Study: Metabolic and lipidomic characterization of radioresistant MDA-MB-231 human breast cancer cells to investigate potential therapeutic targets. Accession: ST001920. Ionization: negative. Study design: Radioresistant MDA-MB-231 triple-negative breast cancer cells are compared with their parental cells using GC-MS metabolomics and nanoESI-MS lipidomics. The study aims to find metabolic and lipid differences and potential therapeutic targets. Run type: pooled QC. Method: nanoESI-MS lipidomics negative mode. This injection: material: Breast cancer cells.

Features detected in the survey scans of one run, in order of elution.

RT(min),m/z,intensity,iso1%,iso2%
0.38,775.6,3.6e3,-,-
0.38,818.4,7.1e3,-,-
0.38,538.1,6.2e3,-,-
0.38,588.0,5.2e3,-,-
0.38,1039.0,3.2e3,-,-
0.39,568.6,4.3e3,-,-
0.39,834.5,3.9e3,-,-
0.39,591.0,3.7e3,-,-
0.39,1064.2,3.6e3,-,-
0.39,844.3,3.5e3,-,-
0.39,888.8,3.3e3,-,-
0.39,911.6,2.8e3,-,-
0.39,608.5,7.0e3,-,-
0.39,617.0,4.0e3,-,-
0.39,641.1,2.9e3,-,-
0.39,595.2,6.2e3,-,-
0.39,758.1,4.8e3,-,-
0.39,750.6,4.1e3,-,-
0.39,883.5,3.6e3,-,-
0.39,1012.7,3.5e3,-,-
0.39,864.6,3.4e3,49,-
0.39,810.5,3.1e3,-,-
0.39,759.3,5.6e3,-,-
0.39,511.0,5.4e3,-,-
0.39,775.6,3.8e3,-,-
0.39,749.5,2.9e3,-,-
0.39,581.6,3.3e3,-,-
0.40,624.0,3.4e3,-,-
0.40,1038.4,3.4e3,-,-
0.40,792.4,3.2e3,-,-
0.40,1087.7,3.2e3,80,-
0.40,773.5,3.1e3,-,-
0.40,812.3,3.0e3,-,-
0.40,835.5,5.2e3,75,-
0.40,809.4,5.0e3,-,-
0.40,560.4,4.7e3,-,-
0.40,550.1,4.3e3,-,-
0.40,1067.7,4.1e3,-,-
0.40,1040.9,3.3e3,-,-
0.40,612.7,4.8e3,-,-
